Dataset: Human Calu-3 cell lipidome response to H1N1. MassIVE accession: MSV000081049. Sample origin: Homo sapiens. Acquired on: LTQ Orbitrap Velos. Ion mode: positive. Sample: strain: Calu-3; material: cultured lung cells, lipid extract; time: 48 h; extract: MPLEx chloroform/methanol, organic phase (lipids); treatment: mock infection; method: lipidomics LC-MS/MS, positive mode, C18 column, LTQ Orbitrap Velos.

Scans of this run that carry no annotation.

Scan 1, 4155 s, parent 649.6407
644.2729 <0.06>; 641.9890 <0.06>; 633.6772 <0.04>; 632.5473 <0.06>; 631.6107 <0.21>; 593.3995 <0.13>; 589.6331 <0.06>; 561.5253 <0.04>; 442.0975 <0.05>; 415.7000 <0.05>; 393.4363 <1.00>; 375.4440 <0.58>; 355.2663 <0.03>; 341.3283 <0.03>; 337.3988 <0.44>; 307.2024 <0.04>; 297.2534 <0.44>; 289.2331 <0.04>; 281.3061 <0.18>; 267.2153 <0.21>; 253.2471 <0.44>; 239.2847 <0.34>; 225.1934 <0.32>; 211.2523 <0.30>; 200.2010 <0.04>; 197.1886 <0.16>; 187.1485 <0.04>; 183.2198 <0.18>; 171.1798 <0.03>; 169.1315 <0.24>; 165.1828 <0.07>; 155.1971 <0.22>; 153.1977 <0.04>; 147.0576 <0.04>; 139.1300 <0.05>; 127.1620 <0.06>

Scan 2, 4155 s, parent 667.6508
654.3496 <0.20>; 591.4316 <0.17>; 549.9993 <0.15>; 525.3207 <0.19>; 506.9816 <0.24>; 420.0033 <0.15>; 393.8962 <0.16>; 312.2939 <0.59>; 311.7630 <0.15>; 311.2903 <1.00>; 203.1752 <0.28>; 177.1610 <0.49>; 173.1278 <0.18>; 163.1452 <0.28>; 161.1308 <0.29>; 149.1306 <0.28>; 123.1154 <0.20>; 109.0997 <0.33>; 95.0844 <0.28>

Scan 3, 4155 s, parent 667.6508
650.5071 <0.26>; 649.5938 <1.00>; 611.6758 <0.23>; 609.4368 <0.22>; 597.6447 <0.28>; 585.6937 <0.58>; 583.6540 <0.17>; 571.4773 <0.37>; 557.6096 <0.34>; 543.6044 <0.18>; 517.5596 <0.34>; 515.5805 <0.19>; 503.5890 <0.25>; 489.5712 <0.26>; 461.5110 <0.24>; 449.3615 <0.49>; 435.3920 <0.26>; 407.3823 <0.28>; 393.3541 <0.19>; 379.3064 <0.21>; 367.4016 <0.17>; 351.2963 <0.37>; 313.3235 <0.17>; 312.3442 <0.55>; 311.3153 <0.66>; 299.2108 <0.14>; 287.1950 <0.23>; 285.2686 <0.27>; 283.2367 <0.34>; 271.2359 <0.19>; 257.3121 <0.14>; 241.2672 <0.16>; 231.2498 <0.16>; 217.1548 <0.22>; 189.1401 <0.21>; 163.1129 <0.15>

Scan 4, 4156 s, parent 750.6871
733.6901 <1.00>; 732.7239 <0.52>; 732.0432 <0.05>; 715.0142 <0.05>; 707.6805 <0.14>; 706.4712 <0.04>; 692.8568 <0.10>; 691.8220 <0.08>; 690.2166 <0.04>; 676.1989 <0.06>; 634.6227 <0.04>; 627.8503 <0.05>; 626.5753 <0.05>; 609.8105 <0.06>; 597.3226 <0.05>; 589.6245 <0.65>; 565.4871 <0.04>; 561.6782 <0.13>; 513.4368 <0.04>; 511.5478 <0.04>; 479.5080 <0.11>; 477.5419 <0.06>; 456.2693 <0.04>; 451.5186 <0.52>; 426.0766 <0.03>; 392.3714 <0.14>; 390.3595 <0.47>; 389.3193 <0.04>; 387.2483 <0.39>; 365.2892 <0.04>; 364.2453 <0.54>; 361.3313 <0.17>; 359.2769 <0.07>; 186.0227 <0.07>; 184.9834 <0.23>; 184.0015 <0.65>

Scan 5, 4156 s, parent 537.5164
537.5187 <0.34>; 416.0427 <0.08>; 330.9029 <0.06>; 300.0581 <0.32>; 299.3030 <0.11>; 299.0582 <0.13>; 297.2749 <0.15>; 284.9561 <0.14>; 282.2750 <1.00>; 282.0461 <0.15>; 281.2928 <0.10>; 281.0482 <0.16>; 278.2032 <0.06>; 239.2343 <0.09>; 198.0823 <0.08>; 197.0778 <0.39>; 177.1568 <0.06>; 159.1191 <0.06>; 149.0425 <0.25>; 123.1152 <0.26>; 121.0994 <0.07>; 109.0998 <0.44>; 101.1374 <0.05>; 97.0997 <0.24>; 96.0018 <0.05>; 95.0844 <0.52>

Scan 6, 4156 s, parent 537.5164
520.9243 <0.09>; 470.2806 <0.13>; 463.2838 <0.24>; 453.8831 <0.28>; 425.3727 <0.32>; 259.9361 <0.09>; 226.9561 <0.11>; 225.2626 <0.40>; 212.2493 <0.20>; 211.0771 <0.19>; 196.9859 <1.00>; 154.1158 <0.15>; 135.1037 <0.14>; 123.1081 <0.25>; 121.1028 <0.08>; 99.1194 <0.08>

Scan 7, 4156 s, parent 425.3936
425.3941 <1.00>; 380.4662 <0.02>; 378.2624 <0.02>; 346.7725 <0.02>; 333.7387 <0.02>; 330.7959 <0.02>; 279.3335 <0.02>; 271.2936 <0.02>; 185.1512 <0.09>; 145.1203 <0.10>; 128.0006 <0.02>; 127.1101 <0.42>; 123.1150 <0.04>; 113.1315 <0.03>; 111.1156 <0.02>; 109.0997 <0.19>; 106.8931 <0.02>; 105.9760 <0.02>; 99.1153 <0.06>; 97.1001 <0.09>; 95.0843 <0.09>

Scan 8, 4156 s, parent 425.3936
410.0431 <0.04>; 408.2310 <0.04>; 407.3863 <0.08>; 398.0947 <0.10>; 393.4286 <0.07>; 383.2400 <0.06>; 380.2071 <0.04>; 369.2626 <0.08>; 368.1726 <0.04>; 337.3929 <0.06>; 325.2728 <0.04>; 315.3389 <0.06>; 281.3448 <1.00>; 261.2336 <0.08>; 229.0047 <0.04>; 221.1570 <0.02>; 207.2264 <0.04>; 196.9813 <0.06>; 185.1169 <0.15>; 173.1546 <0.04>; 165.1733 <0.03>; 155.1380 <0.56>; 151.0638 <0.09>; 145.0420 <0.09>; 141.1665 <0.19>; 127.1192 <0.47>; 124.1023 <0.03>; 123.1392 <0.13>; 113.0536 <0.28>; 99.0851 <0.35>; 95.0874 <0.17>; 93.1000 <0.02>; 71.0900 <0.10>

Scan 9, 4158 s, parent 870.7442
865.9037 <0.05>; 857.6533 <0.11>; 853.9030 <1.00>; 852.8594 <0.63>; 835.6514 <0.23>; 834.7075 <0.14>; 825.8252 <0.10>; 813.1073 <0.29>; 811.6390 <0.28>; 783.4890 <0.07>; 773.6862 <0.06>; 639.9692 <0.21>; 627.5212 <0.08>; 625.4083 <0.14>; 614.6456 <0.25>; 602.8705 <0.11>; 597.6101 <0.34>; 586.6998 <0.10>; 575.5336 <0.31>; 573.3384 <0.13>; 567.4891 <0.18>; 566.5801 <0.04>; 542.6062 <0.04>; 526.5029 <0.14>; 525.7109 <0.28>; 499.1893 <0.13>; 489.5337 <0.06>; 223.7693 <0.06>; 213.1167 <0.03>

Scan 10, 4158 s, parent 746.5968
729.7336 <0.02>; 728.8684 <0.06>; 727.8043 <0.03>; 703.4656 <0.01>; 605.6882 <0.13>; 547.5242 <0.01>; 508.4919 <0.01>; 489.4397 <0.01>; 482.5179 <0.01>; 184.9395 <0.01>; 183.9960 <1.00>

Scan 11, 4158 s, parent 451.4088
451.4086 <0.53>; 447.3589 <0.01>; 359.3609 <0.01>; 354.6990 <0.02>; 348.8716 <0.02>; 307.2959 <0.01>; 298.9059 <0.01>; 289.2855 <0.02>; 272.1545 <0.01>; 185.1506 <0.04>; 183.0277 <0.01>; 177.1613 <0.02>; 163.1457 <0.02>; 151.1456 <0.03>; 149.1304 <0.05>; 139.1474 <0.01>; 137.1308 <0.04>; 135.1151 <0.06>; 131.9933 <0.01>; 127.1102 <0.16>; 125.1310 <0.10>; 123.8522 <0.01>; 123.1153 <0.09>; 121.0995 <0.05>; 111.1155 <0.55>; 109.0999 <0.16>; 107.0844 <0.03>; 97.1001 <1.00>; 95.0845 <0.19>; 93.0685 <0.02>

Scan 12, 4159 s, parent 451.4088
434.4810 <0.02>; 433.4894 <0.11>; 419.4380 <0.03>; 415.4831 <0.03>; 377.4402 <0.21>; 338.9282 <0.02>; 325.2505 <0.02>; 307.3238 <1.00>; 289.2750 <0.67>; 283.2143 <0.01>; 277.3491 <0.03>; 265.3089 <0.04>; 263.3293 <0.04>; 251.2290 <0.03>; 249.2407 <0.03>; 233.2653 <0.05>; 221.1955 <0.05>; 219.2045 <0.04>; 209.2395 <0.07>; 207.2308 <0.03>; 205.1825 <0.18>; 191.1789 <0.07>; 185.1237 <0.07>; 181.1752 <0.04>; 179.1548 <0.06>; 177.2203 <0.19>; 167.1040 <0.03>; 163.1380 <0.06>; 155.1729 <0.03>; 149.1163 <0.13>; 140.9913 <0.02>; 135.0522 <0.19>; 127.0683 <0.02>; 123.0948 <0.22>; 121.0153 <0.19>; 109.0807 <0.15>

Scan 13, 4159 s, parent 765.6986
758.0369 <0.18>; 747.9661 <0.15>; 723.8738 <0.07>; 720.6904 <0.33>; 707.5839 <0.49>; 706.6924 <0.22>; 688.1823 <0.05>; 686.0214 <0.05>; 684.0027 <0.13>; 670.6964 <0.12>; 665.6000 <0.07>; 646.0669 <0.22>; 642.9443 <0.08>; 641.6788 <1.00>; 638.5250 <0.14>; 620.8855 <0.34>; 619.6360 <0.53>; 615.7385 <0.31>; 607.5312 <0.08>; 570.9471 <0.06>; 565.7003 <0.15>; 558.5150 <0.13>; 555.5475 <0.21>; 535.6971 <0.13>; 509.5294 <0.09>; 449.3519 <0.19>; 413.3005 <0.09>; 358.3781 <0.12>; 355.3985 <0.06>; 282.1807 <0.06>; 253.1149 <0.10>; 241.1941 <0.12>; 184.0938 <0.25>

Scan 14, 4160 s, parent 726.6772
687.3307 <0.14>; 608.5505 <0.13>; 538.9475 <0.14>; 523.8652 <0.14>; 390.2714 <0.21>; 364.2538 <0.37>; 363.2848 <1.00>; 362.2677 <0.20>; 360.0718 <0.12>; 337.2691 <0.60>; 257.8744 <0.12>; 224.9960 <0.10>; 197.0776 <0.80>; 167.9983 <0.11>; 164.8712 <0.10>; 142.0339 <0.14>; 107.0842 <0.15>; 106.8897 <0.11>; 91.0554 <0.11>

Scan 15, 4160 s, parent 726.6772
726.6874 <1.00>; 709.5387 <0.22>; 708.6493 <0.30>; 691.8344 <0.02>; 684.4233 <0.04>; 683.5405 <0.11>; 682.5375 <0.07>; 681.5897 <0.03>; 667.5701 <0.13>; 666.5519 <0.10>; 656.5510 <0.03>; 630.6276 <0.03>; 628.6916 <0.06>; 602.5568 <0.05>; 543.6442 <0.06>; 542.5187 <0.03>; 535.5837 <0.04>; 530.8730 <0.02>; 527.5363 <0.03>; 509.3783 <0.04>; 495.4200 <0.04>; 481.5681 <0.03>; 473.4500 <0.04>; 453.4640 <0.05>; 444.7137 <0.04>; 390.3018 <0.08>; 388.2522 <0.03>; 366.2870 <0.02>; 364.2823 <0.06>; 363.3156 <0.02>; 361.9830 <0.06>; 357.0924 <0.03>; 262.2173 <0.04>; 249.1394 <0.03>; 198.1116 <0.03>; 197.0278 <0.03>

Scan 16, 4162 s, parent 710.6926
694.6698 <0.08>; 693.7626 <1.00>; 692.7051 <0.69>; 682.6481 <0.06>; 680.3114 <0.05>; 678.6642 <0.09>; 675.7654 <0.26>; 665.6082 <0.07>; 655.6981 <0.07>; 652.9395 <0.07>; 651.7234 <0.09>; 650.6622 <0.06>; 638.1670 <0.05>; 636.4765 <0.05>; 634.6373 <0.07>; 632.5954 <0.04>; 629.8261 <0.04>; 621.3606 <0.04>; 611.3999 <0.04>; 595.5200 <0.05>; 566.5876 <0.09>; 565.7515 <0.10>; 564.5131 <0.06>; 551.6825 <0.08>; 501.6060 <0.05>; 486.5151 <0.04>; 465.4207 <0.08>; 454.4506 <0.07>; 452.4093 <0.06>; 437.3807 <0.20>; 427.4329 <0.05>; 424.4409 <0.04>; 411.4915 <0.05>; 292.2582 <0.04>; 265.1683 <0.05>; 197.0938 <0.10>

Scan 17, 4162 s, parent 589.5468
550.6352 <0.02>; 494.0617 <0.02>; 434.3476 <0.02>; 429.9436 <0.06>; 428.9469 <0.05>; 323.2897 <0.03>; 307.2939 <0.02>; 297.2896 <0.02>; 269.2139 <0.02>; 265.2488 <0.07>; 247.2404 <0.03>; 234.2280 <0.02>; 223.8030 <0.02>; 197.0779 <0.17>; 179.1775 <0.03>; 177.1609 <0.03>; 165.1613 <0.03>; 163.1458 <0.06>; 155.2042 <0.02>; 151.1455 <0.06>; 149.1302 <0.11>; 147.1152 <0.02>; 137.1305 <0.07>; 135.1149 <0.18>; 133.0995 <0.02>; 125.1308 <0.11>; 123.1152 <0.17>; 121.0996 <0.19>; 111.1154 <0.47>; 109.0997 <0.29>; 107.0841 <0.05>; 106.8868 <0.02>; 99.0792 <0.03>; 97.1000 <1.00>; 95.0843 <0.37>; 93.0687 <0.05>

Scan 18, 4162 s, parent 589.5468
581.2263 <0.18>; 576.5410 <0.14>; 575.1940 <0.26>; 572.3661 <0.20>; 571.5023 <1.00>; 561.4637 <0.10>; 534.3655 <0.17>; 533.4953 <0.48>; 529.4091 <0.26>; 518.1210 <0.21>; 514.5172 <0.29>; 497.7520 <0.10>; 466.3094 <0.20>; 460.3173 <0.12>; 423.2738 <0.33>; 405.2060 <0.27>; 391.2768 <0.13>; 339.3631 <0.14>; 338.2525 <0.10>; 336.2304 <0.25>; 322.2824 <0.12>; 319.3556 <0.39>; 314.1971 <0.19>; 302.1628 <0.09>; 289.3478 <0.60>; 265.2054 <0.12>; 257.2166 <0.13>; 251.2162 <0.56>; 197.0887 <0.26>; 193.1759 <0.18>; 187.1002 <0.20>; 183.2347 <0.07>; 173.1210 <0.17>; 149.1934 <0.18>; 133.1551 <0.25>; 127.0597 <0.14>

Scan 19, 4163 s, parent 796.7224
737.5346 <0.09>; 613.5450 <0.02>; 591.5635 <0.04>; 579.5169 <0.04>; 578.5168 <0.03>; 551.4866 <0.22>; 550.4828 <0.18>; 549.4800 <0.04>; 525.4706 <0.04>; 524.4666 <0.04>; 523.4564 <0.07>; 522.4520 <0.07>; 521.4481 <0.02>; 497.4401 <0.11>; 496.4370 <0.11>; 495.4333 <0.05>; 266.2532 <0.01>; 265.2495 <0.01>; 212.2057 <0.03>; 211.2026 <0.04>; 197.0774 <0.01>; 185.0737 <0.02>; 184.0707 <1.00>; 146.9797 <0.08>; 137.1304 <0.02>; 135.1149 <0.02>; 124.9986 <0.03>; 123.1152 <0.03>; 121.0996 <0.02>; 111.1151 <0.02>; 110.1026 <0.02>; 109.0998 <0.07>; 97.1000 <0.03>; 96.0878 <0.02>; 95.0844 <0.08>

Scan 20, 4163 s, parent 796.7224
779.7826 <0.32>; 778.7334 <0.04>; 737.5688 <0.37>; 616.8545 <0.01>; 613.5682 <0.01>; 580.5667 <0.01>; 579.5272 <0.23>; 578.5426 <0.14>; 577.7509 <0.02>; 552.8600 <0.01>; 551.5089 <1.00>; 550.4924 <0.69>; 549.5496 <0.16>; 537.6323 <0.02>; 536.5579 <0.01>; 525.4893 <0.25>; 524.4753 <0.23>; 523.4718 <0.40>; 522.4585 <0.22>; 521.4785 <0.07>; 497.4547 <0.48>; 496.4576 <0.60>; 495.4734 <0.19>; 468.5186 <0.01>; 183.9641 <0.10>

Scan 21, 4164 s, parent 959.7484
941.8402 <1.00>; 941.1055 <0.65>; 930.8258 <0.11>; 905.8147 <0.13>; 899.8492 <0.44>; 887.4022 <0.15>; 837.4045 <0.12>; 832.6719 <0.12>; 797.8411 <0.26>; 789.2539 <0.14>; 731.5663 <0.11>; 703.6165 <0.18>; 689.0983 <0.14>; 677.5012 <0.31>; 674.8903 <0.31>; 673.8291 <0.67>; 671.8029 <0.22>; 647.8889 <0.17>; 639.8691 <0.16>; 631.6194 <0.12>; 610.6854 <0.11>; 577.4152 <0.29>; 576.5960 <0.43>; 575.5970 <1.00>; 574.6434 <0.85>; 549.5253 <0.33>; 548.6859 <0.34>; 493.5401 <0.13>; 492.4956 <0.37>; 464.3348 <0.32>; 425.1166 <0.13>; 368.2643 <0.14>; 311.2919 <0.77>; 310.2415 <0.14>; 309.3155 <0.85>; 231.1833 <0.11>

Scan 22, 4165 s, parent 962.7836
953.5312 <0.11>; 947.1185 <0.10>; 945.7472 <1.00>; 944.8423 <0.85>; 944.0404 <0.18>; 927.8190 <0.84>; 926.6212 <0.41>; 916.6948 <0.12>; 904.9156 <0.13>; 904.1034 <0.39>; 903.1621 <0.58>; 902.1982 <0.07>; 888.1456 <0.07>; 887.5446 <0.08>; 877.8915 <0.11>; 839.5887 <0.11>; 836.8243 <0.08>; 780.7220 <0.20>; 779.5474 <0.23>; 721.2258 <0.06>; 707.6858 <0.19>; 706.8207 <0.09>; 682.5364 <0.07>; 681.5812 <0.32>; 680.5981 <0.07>; 659.7592 <0.19>; 655.6714 <0.08>; 633.6582 <0.32>; 631.5822 <0.07>; 616.5122 <0.08>; 603.6244 <0.12>; 574.5708 <0.08>; 571.7078 <0.07>; 428.1229 <0.10>; 311.3206 <0.09>; 293.3389 <0.07>

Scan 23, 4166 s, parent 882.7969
865.8588 <0.38>; 864.5975 <0.02>; 847.7323 <1.00>; 826.7856 <0.04>; 823.6721 <0.07>; 822.5906 <0.02>; 742.7854 <0.02>; 741.6191 <0.02>; 699.4930 <0.02>; 651.7307 <0.02>; 648.7906 <0.02>; 637.6821 <0.12>; 623.6579 <0.09>; 613.1719 <0.02>; 611.6038 <0.12>; 609.6804 <0.24>; 601.7362 <0.03>; 600.6236 <0.02>; 597.4326 <0.03>; 594.4624 <0.03>; 583.5043 <0.15>; 582.6036 <0.02>; 579.7662 <0.03>; 577.5067 <0.08>; 575.6367 <0.03>; 573.6054 <0.02>; 563.5933 <0.16>; 551.5342 <0.02>; 549.6586 <0.28>; 537.6067 <0.16>; 535.5265 <0.08>; 509.5069 <0.03>; 325.2584 <0.02>; 311.1934 <0.03>; 185.0497 <0.03>; 184.0024 <0.68>

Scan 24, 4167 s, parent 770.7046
762.1582 <0.01>; 753.0876 <0.02>; 711.6648 <0.03>; 553.6196 <0.20>; 552.5314 <0.13>; 551.5557 <0.03>; 525.4900 <1.00>; 524.5072 <0.82>; 523.4957 <0.26>; 497.5146 <0.60>; 496.4828 <0.56>; 495.5122 <0.20>; 469.5695 <0.02>; 183.9927 <0.08>

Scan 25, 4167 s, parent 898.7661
882.6166 <0.05>; 881.9436 <1.00>; 880.8942 <0.04>; 879.9954 <0.06>; 864.0055 <0.07>; 838.6930 <0.06>; 771.4656 <0.05>; 739.0536 <0.03>; 671.6882 <0.07>; 647.6559 <0.05>; 645.6609 <0.11>; 643.6287 <0.18>; 642.7040 <0.05>; 627.6934 <0.10>; 626.5168 <0.03>; 616.5638 <0.07>; 603.5407 <0.06>; 601.6046 <0.15>; 600.6270 <0.06>; 599.6195 <0.19>; 579.6698 <0.18>; 578.6094 <0.04>; 577.6616 <0.11>; 576.8182 <0.21>; 575.6416 <0.13>; 571.5867 <0.12>; 551.6129 <0.12>; 550.5826 <0.08>; 549.7229 <0.04>; 520.4966 <0.08>; 467.4666 <0.06>; 459.3665 <0.04>; 451.3773 <0.03>; 418.5028 <0.03>; 245.2778 <0.04>; 184.1505 <0.43>

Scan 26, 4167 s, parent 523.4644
523.4641 <1.00>; 239.2334 <0.15>; 221.2236 <0.03>; 211.2024 <0.24>; 193.1925 <0.04>; 165.1618 <0.02>; 151.1460 <0.06>; 149.1304 <0.01>; 137.1306 <0.16>; 136.1181 <0.01>; 135.1146 <0.03>; 125.1307 <0.03>; 123.1152 <0.35>; 122.1031 <0.01>; 121.0994 <0.03>; 111.1154 <0.15>; 110.1030 <0.02>; 109.0998 <0.61>; 107.0838 <0.01>; 99.0792 <0.02>; 97.1000 <0.26>; 96.0876 <0.03>; 95.0844 <0.88>; 93.0688 <0.01>

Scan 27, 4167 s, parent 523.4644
267.2720 <0.04>; 266.2516 <0.04>; 265.2201 <0.08>; 239.1575 <0.80>; 238.1932 <0.08>; 237.2419 <0.06>; 221.1984 <0.09>; 220.1574 <0.02>; 212.2244 <0.03>; 211.0847 <1.00>; 193.1832 <0.07>; 183.1766 <0.04>; 165.1341 <0.03>; 151.0476 <0.06>; 139.1069 <0.03>; 137.0224 <0.17>; 125.1142 <0.04>; 123.0376 <0.16>; 111.0749 <0.05>; 109.0367 <0.10>

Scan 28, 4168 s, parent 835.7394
819.8676 <0.29>; 818.7660 <0.23>; 797.4641 <0.07>; 793.7360 <0.22>; 778.5587 <0.20>; 777.6924 <1.00>; 738.8397 <0.08>; 695.7957 <0.13>; 653.7815 <0.13>; 651.5302 <0.11>; 603.3508 <0.08>; 599.5784 <0.09>; 597.6013 <0.17>; 590.5269 <0.08>; 583.4250 <0.36>; 581.4001 <0.34>; 579.6299 <0.18>; 578.6012 <0.10>; 569.6033 <0.22>; 565.6664 <0.18>; 564.7629 <0.21>; 563.5459 <0.16>; 557.6216 <0.17>; 555.4541 <0.36>; 551.6071 <0.11>; 549.6913 <0.09>; 537.5428 <0.25>; 536.5930 <0.17>; 526.4141 <0.08>; 525.4197 <0.12>; 524.2961 <0.32>; 498.4880 <0.13>; 480.9171 <0.08>; 474.4740 <0.10>; 263.0884 <0.07>; 184.0562 <0.11>

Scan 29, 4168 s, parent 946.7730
929.7932 <0.45>; 911.8893 <0.04>; 887.6570 <0.01>; 673.7361 <0.02>; 649.5559 <0.12>; 647.5634 <0.16>; 627.6105 <0.01>; 625.5531 <0.09>; 623.6015 <0.01>; 603.5968 <0.04>; 602.2568 <0.03>; 601.5493 <1.00>; 599.6368 <0.04>; 573.5865 <0.01>; 339.3083 <0.03>; 311.2338 <0.03>; 293.1928 <0.02>

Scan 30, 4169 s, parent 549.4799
549.4799 <1.00>; 313.2693 <0.01>; 285.2389 <0.01>; 265.2489 <0.12>; 247.2386 <0.06>; 239.2334 <0.05>; 237.2180 <0.08>; 221.2241 <0.01>; 219.2075 <0.04>; 211.2025 <0.13>; 193.1923 <0.02>; 191.1765 <0.01>; 177.1609 <0.02>; 165.1616 <0.03>; 163.1459 <0.04>; 153.1250 <0.02>; 151.1461 <0.05>; 149.1304 <0.10>; 139.1099 <0.02>; 137.1306 <0.11>; 135.1150 <0.19>; 127.1105 <0.01>; 125.1309 <0.02>; 125.0946 <0.01>; 123.1152 <0.20>; 121.0996 <0.19>; 113.0946 <0.01>; 111.1154 <0.11>; 111.0790 <0.02>; 109.0998 <0.33>; 107.0842 <0.05>; 99.0793 <0.01>; 97.1000 <0.22>; 97.0637 <0.01>; 95.0844 <0.49>; 93.0687 <0.04>

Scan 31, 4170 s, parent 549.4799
493.5013 <0.04>; 475.5378 <0.19>; 321.2528 <0.19>; 313.2616 <0.21>; 303.3459 <0.04>; 293.3311 <0.09>; 285.2482 <0.11>; 275.3022 <0.02>; 265.2414 <1.00>; 251.2875 <0.02>; 247.2840 <0.25>; 239.1699 <0.36>; 237.1749 <0.40>; 219.2449 <0.12>; 211.1446 <0.52>; 195.1286 <0.02>; 193.2084 <0.04>; 191.2283 <0.02>; 179.1576 <0.03>; 177.1888 <0.03>; 165.1852 <0.04>; 153.1268 <0.03>; 151.1383 <0.07>; 149.1144 <0.11>; 139.0905 <0.04>; 137.1146 <0.10>; 135.0686 <0.14>; 125.1469 <0.02>; 123.0916 <0.12>; 121.0631 <0.05>

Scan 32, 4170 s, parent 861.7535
817.9409 <0.17>; 799.6699 <0.30>; 790.3831 <0.14>; 771.1017 <0.22>; 757.1973 <0.15>; 629.6409 <0.16>; 345.6534 <0.17>; 308.9085 <0.13>; 300.3557 <0.17>; 299.1071 <0.15>; 295.2929 <0.15>; 207.8074 <0.12>; 184.0708 <1.00>; 148.8492 <0.14>; 120.8710 <0.17>

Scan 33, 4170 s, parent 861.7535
848.7858 <0.09>; 846.0055 <0.13>; 845.3479 <0.22>; 803.0723 <0.17>; 782.4840 <0.11>; 775.5624 <0.06>; 708.1262 <0.04>; 679.5580 <0.09>; 673.8907 <0.08>; 635.5854 <0.15>; 634.7623 <0.66>; 633.6254 <0.86>; 626.9841 <0.04>; 619.7384 <0.05>; 615.8872 <0.11>; 613.7610 <0.08>; 611.4321 <0.08>; 610.4554 <0.12>; 609.6486 <0.05>; 607.6677 <0.07>; 606.6317 <1.00>; 605.6002 <0.38>; 595.6702 <0.15>; 585.5941 <0.04>; 583.5535 <0.27>; 581.4311 <0.75>; 571.5205 <0.09>; 557.5701 <0.04>; 534.5509 <0.18>; 522.4650 <0.11>; 520.5415 <0.21>; 498.4665 <0.13>; 473.4590 <0.11>; 421.4401 <0.11>; 387.2852 <0.06>; 319.2679 <0.18>

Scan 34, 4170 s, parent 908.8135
589.5074 <0.01>; 563.4923 <0.03>; 311.2899 <0.11>; 283.2589 <0.16>; 255.2289 <0.01>; 186.0746 <0.04>; 185.0741 <0.14>; 184.0705 <1.00>; 124.9981 <0.03>; 123.1154 <0.01>; 121.0991 <0.02>; 119.0841 <0.01>; 109.0998 <0.02>; 104.1055 <0.01>; 97.0997 <0.01>; 95.0844 <0.02>; 93.0683 <0.01>

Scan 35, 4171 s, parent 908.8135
891.8232 <0.58>; 890.8348 <0.54>; 880.6849 <0.36>; 873.8379 <0.13>; 865.7386 <0.16>; 849.8448 <0.76>; 849.1884 <0.14>; 848.5479 <0.29>; 835.3931 <0.14>; 825.8578 <0.21>; 738.7407 <0.14>; 723.7957 <0.11>; 709.6700 <0.16>; 701.6442 <0.12>; 681.4451 <0.16>; 679.8064 <0.19>; 649.7959 <0.13>; 642.7042 <0.28>; 635.5515 <0.14>; 627.4761 <0.49>; 617.7551 <0.11>; 587.4622 <0.14>; 577.6489 <0.32>; 575.8002 <0.16>; 563.5165 <0.47>; 555.3589 <0.11>; 540.3979 <0.25>; 530.1222 <0.14>; 504.3857 <0.24>; 389.1618 <0.21>; 311.3091 <0.46>; 297.2810 <0.10>; 284.3322 <0.15>; 283.2719 <1.00>; 265.2592 <0.13>; 184.1172 <0.31>

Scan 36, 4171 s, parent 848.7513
577.5007 <0.52>; 576.4980 <0.44>; 575.4948 <0.15>; 549.4733 <0.41>; 548.4667 <0.28>; 547.4648 <0.09>; 266.2520 <0.13>; 265.2490 <0.15>; 238.2212 <0.15>; 237.2180 <0.28>; 220.2105 <0.09>; 219.2080 <0.13>; 185.0746 <0.09>; 184.0705 <0.92>; 163.1457 <0.12>; 153.1250 <0.07>; 151.1456 <0.07>; 150.1339 <0.08>; 149.1303 <0.34>; 137.1302 <0.18>; 136.1182 <0.25>; 135.1149 <0.67>; 124.1186 <0.08>; 123.1151 <0.40>; 122.1029 <0.26>; 121.0995 <0.72>; 111.1153 <0.28>; 111.0791 <0.10>; 110.1030 <0.16>; 109.0998 <0.60>; 107.0841 <0.24>; 98.1032 <0.12>; 97.1000 <0.56>; 96.0876 <0.23>; 95.0843 <1.00>; 93.0687 <0.28>

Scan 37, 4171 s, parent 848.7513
831.7964 <0.54>; 831.0852 <0.04>; 813.7954 <0.02>; 789.5809 <0.02>; 624.7025 <0.01>; 621.7230 <0.02>; 605.6527 <0.06>; 604.6258 <0.04>; 603.5795 <0.08>; 602.5883 <0.02>; 599.6261 <0.02>; 593.6179 <0.02>; 592.8580 <0.02>; 579.5631 <0.05>; 578.6289 <0.05>; 577.5737 <1.00>; 576.5765 <0.74>; 575.5743 <0.32>; 574.6201 <0.02>; 564.6929 <0.08>; 563.6068 <0.06>; 551.6213 <0.03>; 550.5774 <0.03>; 549.5200 <0.73>; 548.5399 <0.55>; 547.5559 <0.16>; 545.6567 <0.02>; 538.5746 <0.22>; 537.6658 <0.15>; 536.6088 <0.15>; 535.6291 <0.07>; 510.5926 <0.10>; 509.5940 <0.08>

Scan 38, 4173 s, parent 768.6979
751.6578 <0.02>; 750.8271 <0.03>; 725.6411 <0.04>; 709.5173 <0.09>; 685.4244 <0.01>; 670.9384 <0.01>; 637.4713 <0.02>; 630.8193 <0.01>; 627.6952 <0.01>; 585.7410 <0.03>; 579.6362 <0.05>; 551.4712 <0.22>; 524.6357 <0.03>; 523.5540 <1.00>; 506.4113 <0.01>; 499.4156 <0.02>; 496.1415 <0.02>; 495.4403 <0.78>; 467.4396 <0.06>; 253.0533 <0.01>; 184.0102 <0.03>

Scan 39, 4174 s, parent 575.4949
575.4962 <0.09>; 265.2491 <0.07>; 247.2387 <0.06>; 237.2181 <0.08>; 219.2076 <0.08>; 191.1768 <0.02>; 177.1615 <0.05>; 167.1411 <0.02>; 165.1617 <0.04>; 163.1461 <0.11>; 153.1253 <0.05>; 151.1460 <0.06>; 149.1305 <0.29>; 141.1257 <0.02>; 139.1099 <0.07>; 137.1306 <0.15>; 136.1186 <0.02>; 135.1151 <0.71>; 127.1101 <0.02>; 125.1309 <0.02>; 125.0945 <0.05>; 123.1153 <0.29>; 122.1030 <0.02>; 121.0997 <0.80>; 113.0947 <0.03>; 111.1155 <0.19>; 111.0791 <0.08>; 109.0999 <0.58>; 107.0843 <0.31>; 99.0793 <0.04>; 97.1001 <0.51>; 97.0637 <0.06>; 96.0878 <0.02>; 95.0844 <1.00>; 93.0688 <0.32>; 91.0532 <0.04>

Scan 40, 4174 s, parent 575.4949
557.5326 <0.02>; 519.5649 <0.08>; 501.5244 <0.33>; 483.5336 <0.04>; 339.2987 <0.41>; 337.2677 <0.02>; 323.2405 <0.02>; 321.2608 <0.25>; 319.3248 <0.06>; 313.2708 <0.03>; 311.2574 <0.26>; 303.2932 <0.02>; 295.3311 <0.02>; 293.2354 <0.16>; 275.2651 <0.03>; 265.2732 <1.00>; 263.2060 <0.04>; 247.2281 <0.23>; 245.2070 <0.02>; 237.1889 <0.73>; 219.1867 <0.23>; 209.1202 <0.02>; 205.1631 <0.02>; 195.2089 <0.02>; 191.1280 <0.02>; 177.1324 <0.06>; 165.1286 <0.05>; 163.1245 <0.09>; 153.1238 <0.02>; 151.1063 <0.06>; 149.1075 <0.11>; 139.0610 <0.02>; 137.1725 <0.06>; 135.0662 <0.17>; 123.1016 <0.04>; 121.0774 <0.06>
